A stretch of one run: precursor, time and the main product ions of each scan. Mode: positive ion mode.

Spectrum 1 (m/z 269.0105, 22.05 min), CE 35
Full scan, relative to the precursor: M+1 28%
128.954 100
176.026 8
144.928 7
242.883 6
202.921 5
158.015 4
206.900 3
242.913 3
153.010 3
185.047 3
78.045 3
66.026 3
93.920 3
53.053 3

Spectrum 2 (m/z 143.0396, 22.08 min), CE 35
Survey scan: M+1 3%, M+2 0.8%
120.024 100
97.008 16
138.034 15
95.050 5
143.040 5
100.113 4
78.998 2
92.016 2

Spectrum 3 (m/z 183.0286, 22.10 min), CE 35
155.007 100
136.997 87
178.023 54
160.012 31
156.987 17
135.992 11
110.072 8
154.010 7
177.934 6
117.982 5
136.000 5
154.002 4
118.986 4
174.997 4
159.847 3
153.009 3
95.086 3
93.919 3
168.957 3
99.971 3

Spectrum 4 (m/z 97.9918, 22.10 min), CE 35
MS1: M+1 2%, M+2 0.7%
56.966 100
74.976 2

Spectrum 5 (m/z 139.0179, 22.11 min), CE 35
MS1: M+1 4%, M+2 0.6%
56.966 100
134.013 35
116.002 22
97.992 11
63.892 10
72.003 8
50.942 8
52.962 7

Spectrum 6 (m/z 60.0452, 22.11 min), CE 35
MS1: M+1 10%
60.045 100
60.082 1

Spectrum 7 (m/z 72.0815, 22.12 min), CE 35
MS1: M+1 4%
72.081 100
55.055 20
57.058 7
56.050 1

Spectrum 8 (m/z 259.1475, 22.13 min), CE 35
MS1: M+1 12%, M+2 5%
212.989 100
212.976 50
236.005 46
230.933 45
230.964 43
235.993 37
254.957 28
212.952 28
230.999 25
209.968 21
194.979 20
254.015 20
253.949 20
73.085 18
250.946 18
120.923 17
248.943 17
79.954 15

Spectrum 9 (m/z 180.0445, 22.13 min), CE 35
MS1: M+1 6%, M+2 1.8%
134.013 100
174.985 54
156.987 48
116.002 37
56.966 27
152.023 25
97.992 14
157.029 11
174.999 11
153.010 3
139.018 2
176.025 2
175.039 2
134.998 2
50.040 2
77.939 2
138.054 2

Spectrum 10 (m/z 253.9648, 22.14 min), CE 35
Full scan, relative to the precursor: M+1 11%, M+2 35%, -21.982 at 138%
212.938 100
230.949 91
248.953 29
253.965 8
128.954 6
242.106 4
67.915 4
74.878 4
74.924 4
66.070 4
53.006 3
101.878 3

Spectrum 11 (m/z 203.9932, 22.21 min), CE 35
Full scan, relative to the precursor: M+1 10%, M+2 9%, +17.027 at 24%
154.998 100
178.014 63
173.009 25
136.950 11
162.929 10
180.940 7
136.988 6
198.989 5
180.909 4
198.919 3
180.977 3
160.004 3
196.025 3
144.928 2
124.163 2
129.958 2
58.062 2
106.125 2
65.935 1
141.841 1

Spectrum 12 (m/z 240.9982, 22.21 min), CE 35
212.989 100
171.113 48
214.939 43
236.004 37
194.987 36
150.977 32
230.999 26
212.998 25
235.971 21
173.993 20
132.966 19
125.108 17
217.970 16
218.003 14
170.926 13
194.978 13
232.947 12
188.936 11
214.911 9
168.987 9
194.925 8
217.993 7
172.959 6
205.014 6
225.848 5
65.993 5
237.960 5
128.875 5
60.925 5
68.899 4

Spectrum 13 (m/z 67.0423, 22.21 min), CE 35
55.613 100
56.211 91
56.703 88

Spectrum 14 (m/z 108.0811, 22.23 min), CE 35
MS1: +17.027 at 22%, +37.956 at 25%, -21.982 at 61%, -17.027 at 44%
108.081 100
89.013 3
78.030 2
65.972 2
60.999 2
62.046 2

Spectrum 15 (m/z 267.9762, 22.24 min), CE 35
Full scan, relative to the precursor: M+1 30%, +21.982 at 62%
128.954 100
136.062 75
174.918 74
155.176 62
195.834 62
138.003 54
68.880 51

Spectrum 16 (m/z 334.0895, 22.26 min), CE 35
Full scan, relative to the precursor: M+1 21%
288.058 100
306.068 79
310.914 76
286.042 15
292.904 14
304.053 8
284.924 6
329.084 6
308.918 6
128.954 5
311.073 5
328.922 5
270.829 5
266.913 5
224.942 5
300.868 4
259.133 4
235.928 4
227.046 4
184.823 4
291.982 4

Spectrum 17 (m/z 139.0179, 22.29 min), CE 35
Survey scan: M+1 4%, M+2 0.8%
56.966 100
116.002 26
97.992 16
134.013 14
63.920 8
64.030 8
63.927 8
63.939 8
66.881 8
97.077 7
50.946 7

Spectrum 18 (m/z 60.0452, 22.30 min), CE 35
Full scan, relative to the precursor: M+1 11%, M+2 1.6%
60.045 100
60.082 1

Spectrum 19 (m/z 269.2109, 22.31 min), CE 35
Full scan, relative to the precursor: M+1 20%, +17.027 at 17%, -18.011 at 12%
128.954 100
216.029 23
144.928 9
176.026 9
228.916 8
216.041 7
198.962 6
158.015 5
202.921 5
242.913 4
115.095 4
78.081 4
91.091 4
108.896 4
62.967 4
78.097 3
108.901 3

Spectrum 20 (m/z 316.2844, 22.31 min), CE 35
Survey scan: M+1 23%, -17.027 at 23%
292.943 100
248.914 45
292.926 44
290.929 43
266.925 41
68.940 38
61.055 36
80.012 36
262.099 35
230.853 35
174.052 34
59.032 32
61.896 31
66.050 29

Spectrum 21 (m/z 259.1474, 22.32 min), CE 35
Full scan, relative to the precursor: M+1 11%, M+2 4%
212.989 100
236.005 65
212.976 36
235.971 34
230.964 34
235.993 33
217.159 32
212.953 30
248.944 27
230.933 24
194.978 18
85.042 17
254.957 16
72.049 15
72.046 14
71.030 13
52.910 12
69.046 12

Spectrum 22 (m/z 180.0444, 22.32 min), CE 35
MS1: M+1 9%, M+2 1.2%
134.013 100
174.985 58
156.987 46
116.002 41
56.966 27
152.023 26
174.998 17
97.992 15
157.029 11
139.018 3
153.010 3
176.027 3
175.040 2
75.093 2
60.005 2

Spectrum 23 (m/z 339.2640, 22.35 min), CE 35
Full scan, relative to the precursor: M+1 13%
276.196 100
312.909 73
161.096 42
294.913 38
234.185 36
220.133 35
304.917 23
203.107 14
57.071 11
313.911 10
286.907 10
322.319 10
268.909 10
312.888 9
330.897 8
282.935 7
177.127 7
259.169 6
118.933 6
266.957 6
288.884 6
322.916 6
119.138 6
248.804 5
260.024 5
216.088 5
151.892 5
103.108 5
190.913 5
92.005 5
66.051 5
82.002 5
128.151 5
61.077 5

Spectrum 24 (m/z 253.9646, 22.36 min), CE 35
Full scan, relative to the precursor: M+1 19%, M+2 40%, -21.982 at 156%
212.939 100
230.950 94
248.954 33
253.965 9
128.954 7
203.241 5
122.953 4
227.041 4

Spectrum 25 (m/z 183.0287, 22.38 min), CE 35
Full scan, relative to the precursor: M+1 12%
155.007 100
136.997 84
178.023 60
160.012 33
156.987 16
135.992 11
154.010 7
110.072 5
174.998 5
117.982 5
95.086 5
98.985 4
166.134 4
81.071 4
177.935 4
136.000 3
137.097 3
100.976 3
123.081 3
55.892 3
55.912 3

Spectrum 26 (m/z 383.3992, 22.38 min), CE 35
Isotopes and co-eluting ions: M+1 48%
290.930 100
282.935 51
227.060 44
272.918 37
282.199 36
310.915 36

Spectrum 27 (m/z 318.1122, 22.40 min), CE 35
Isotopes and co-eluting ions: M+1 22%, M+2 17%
313.107 100
290.091 80
295.096 71
294.936 68
248.044 46
292.923 27
272.081 19
288.076 19
272.044 18
270.064 16
318.112 14
268.946 14
224.945 11
268.049 11
254.033 10
230.033 9
224.866 8
255.179 7
66.001 6
181.061 6
164.211 6
283.049 6
93.051 6
115.054 6

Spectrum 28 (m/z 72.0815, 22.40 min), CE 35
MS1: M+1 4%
72.081 100
55.055 19
57.058 7
56.050 1

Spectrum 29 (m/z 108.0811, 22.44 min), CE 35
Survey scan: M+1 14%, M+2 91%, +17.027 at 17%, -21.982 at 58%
108.081 100
92.919 3
66.045 2

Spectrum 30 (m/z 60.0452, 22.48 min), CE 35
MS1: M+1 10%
60.045 100
60.082 1

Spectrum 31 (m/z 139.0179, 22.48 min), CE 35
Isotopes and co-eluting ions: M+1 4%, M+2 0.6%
56.966 100
134.013 36
116.002 26
97.992 16
98.097 11
93.987 10

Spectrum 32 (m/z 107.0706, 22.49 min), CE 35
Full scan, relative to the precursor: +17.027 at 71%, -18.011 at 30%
91.055 100
79.055 83

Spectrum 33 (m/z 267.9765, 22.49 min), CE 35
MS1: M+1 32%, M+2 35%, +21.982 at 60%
136.062 100
128.954 100
63.040 68
105.098 62
227.043 61

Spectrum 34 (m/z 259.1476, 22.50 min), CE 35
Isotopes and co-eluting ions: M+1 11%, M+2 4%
212.988 100
236.005 62
250.948 49
235.992 39
248.944 36
230.963 33
230.999 31
235.971 31
230.933 29
212.953 26
194.979 25
212.978 25
57.071 24
254.958 23
217.158 21
242.995 20
128.063 17

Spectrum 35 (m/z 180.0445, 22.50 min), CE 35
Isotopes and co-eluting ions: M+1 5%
134.013 100
174.985 64
156.987 51
116.002 43
56.966 30
152.023 27
174.998 18
97.992 16
157.028 14
153.009 6
176.026 3
139.018 3
138.055 3
121.029 3
158.015 2
77.954 2
107.071 2
90.089 2
52.954 2
66.010 2
65.966 2
74.957 2
77.963 2

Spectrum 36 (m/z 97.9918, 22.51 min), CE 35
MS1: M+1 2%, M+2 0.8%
56.966 100
74.976 1

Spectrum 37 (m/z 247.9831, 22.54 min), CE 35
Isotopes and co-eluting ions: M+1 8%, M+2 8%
178.014 100
154.998 95
224.944 49
173.009 39
206.934 36
242.956 9
198.971 9
198.988 6
203.994 6
180.978 5
222.004 5
201.030 5
128.954 5
221.955 4
74.885 4
196.025 4
160.004 4
78.878 3
59.934 3

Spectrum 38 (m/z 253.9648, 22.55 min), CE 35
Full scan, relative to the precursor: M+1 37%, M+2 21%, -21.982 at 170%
212.938 100
230.950 83
248.953 22
253.964 12
128.954 6
159.991 5
116.124 4
159.120 4
53.946 4
168.138 4

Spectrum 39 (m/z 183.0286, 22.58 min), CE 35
155.007 100
136.997 78
178.023 56
160.012 33
156.987 19
135.992 10
174.997 9
117.982 8
110.072 6
154.010 4
177.935 4
95.086 4
152.923 4
119.073 3
82.034 3
98.985 3
87.046 3
145.926 3
169.947 3
61.011 3
107.965 3

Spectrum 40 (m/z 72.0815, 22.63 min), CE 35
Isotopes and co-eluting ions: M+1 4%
72.082 100
55.055 22
57.058 7
56.050 1
53.039 1

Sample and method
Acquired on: Q Exactive
Setting: Puget Sound seawater, 8 m depth, summer
Method: HILIC positive mode DDA
Latitude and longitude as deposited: 48.15 N, 123.01 W
Dose: 90 nM
Treatment: 13C7,15N-labelled homarine
Material: marine particulate matter on filter
Time: 6 hours
Dataset: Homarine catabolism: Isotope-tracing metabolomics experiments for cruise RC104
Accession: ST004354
